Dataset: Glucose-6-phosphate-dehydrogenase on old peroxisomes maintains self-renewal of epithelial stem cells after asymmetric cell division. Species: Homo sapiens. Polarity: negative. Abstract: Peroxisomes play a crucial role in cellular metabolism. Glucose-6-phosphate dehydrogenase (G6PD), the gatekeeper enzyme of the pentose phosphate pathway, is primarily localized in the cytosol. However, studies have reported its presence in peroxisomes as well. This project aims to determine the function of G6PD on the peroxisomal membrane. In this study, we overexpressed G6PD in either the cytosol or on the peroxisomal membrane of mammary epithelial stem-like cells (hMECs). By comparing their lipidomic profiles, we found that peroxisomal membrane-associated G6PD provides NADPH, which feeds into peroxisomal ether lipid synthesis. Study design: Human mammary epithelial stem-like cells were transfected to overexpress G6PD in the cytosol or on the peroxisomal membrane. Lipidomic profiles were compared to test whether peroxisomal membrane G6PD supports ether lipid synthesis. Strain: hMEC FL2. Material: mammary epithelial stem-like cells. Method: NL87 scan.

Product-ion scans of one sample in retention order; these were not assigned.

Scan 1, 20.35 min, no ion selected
top (>60%) at m/z 788.000 844.400 730.300 792.400 841.300 884.800 914.400 865.300 736.900 766.600 788.600 851.600 716.300 820.700 733.200 769.100 857.900 753.600 795.100 798.700.

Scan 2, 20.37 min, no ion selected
top (>60%) at m/z 856.800 770.500 869.700 776.900 882.800 747.400 895.600 764.100 751.200 886.400 806.600 725.400 843.900 872.400 891.900 711.200 899.400 840.000 866.100 885.400.

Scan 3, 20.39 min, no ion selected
top (>60%) at m/z 760.400 870.100 844.900 773.000 854.500 837.600 710.000 729.300 758.900 841.600 860.900 795.100 745.900 880.300 707.200 735.700 887.800 739.700 831.100 903.300.

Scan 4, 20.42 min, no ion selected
top (>60%) at m/z 788.600 900.600 836.100 889.200 747.300 774.300 702.100 797.500 908.500 916.100 757.700 787.300 791.000 885.200 826.000 905.800 878.800 761.400 800.300 718.800.

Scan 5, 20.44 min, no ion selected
top (>60%) at m/z 788.400 747.800 729.600 766.300 762.900 778.400 786.000 799.000 755.300 784.900 821.000 909.800 814.400 886.700 791.200 864.600 706.200 837.600 722.900 759.200.

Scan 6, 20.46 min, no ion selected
top (>60%) at m/z 760.200 840.000 826.000 898.200 806.600 734.500 875.100 708.500 881.600 751.000 862.100 753.700 819.600 836.300 911.300 717.600 855.600 908.600 912.400 704.700.

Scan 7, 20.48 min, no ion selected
top (>60%) at m/z 821.900 778.200 871.000 824.600 886.400 863.600 916.100 837.500 909.500 854.300 903.100 706.500 850.400 761.500 748.600 738.600 791.100 795.000 814.300 890.300.

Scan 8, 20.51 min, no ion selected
top (>60%) at m/z 809.600 727.100 858.500 796.700 793.900 815.900 869.000 792.800 839.300 710.400 707.900 756.700 828.900 881.800 741.100 711.700 770.800 780.200 822.400 865.100.

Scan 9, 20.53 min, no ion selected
top (>60%) at m/z 872.700.
high (25-60%) at m/z 919.200 903.600 906.200 787.900 829.200 876.600 800.700 874.000 709.400 801.900 728.600 853.400 880.400 788.800 883.000 821.200 736.100 840.600 861.100.

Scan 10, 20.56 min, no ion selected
top (>60%) at m/z 759.900 786.800 825.500 897.600 802.500 891.200 721.200 861.600 783.100 740.500 842.400 848.600 878.400 724.000 757.300 780.400 808.900 874.600 901.600 904.100.

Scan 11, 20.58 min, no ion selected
top (>60%) at m/z 854.200 899.300 734.800 827.500 715.500 742.400 919.800 705.300 722.100 853.200 709.200 738.700 801.500 840.300 859.500 764.300 846.600 747.900 757.900 816.900.

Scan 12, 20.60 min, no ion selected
top (>60%) at m/z 848.800 812.500 821.200 706.900 786.600 917.900 802.100 832.800 799.500 825.300 719.700 701.400 740.200 766.000 845.700 781.700 795.700 838.200 840.900 803.200.
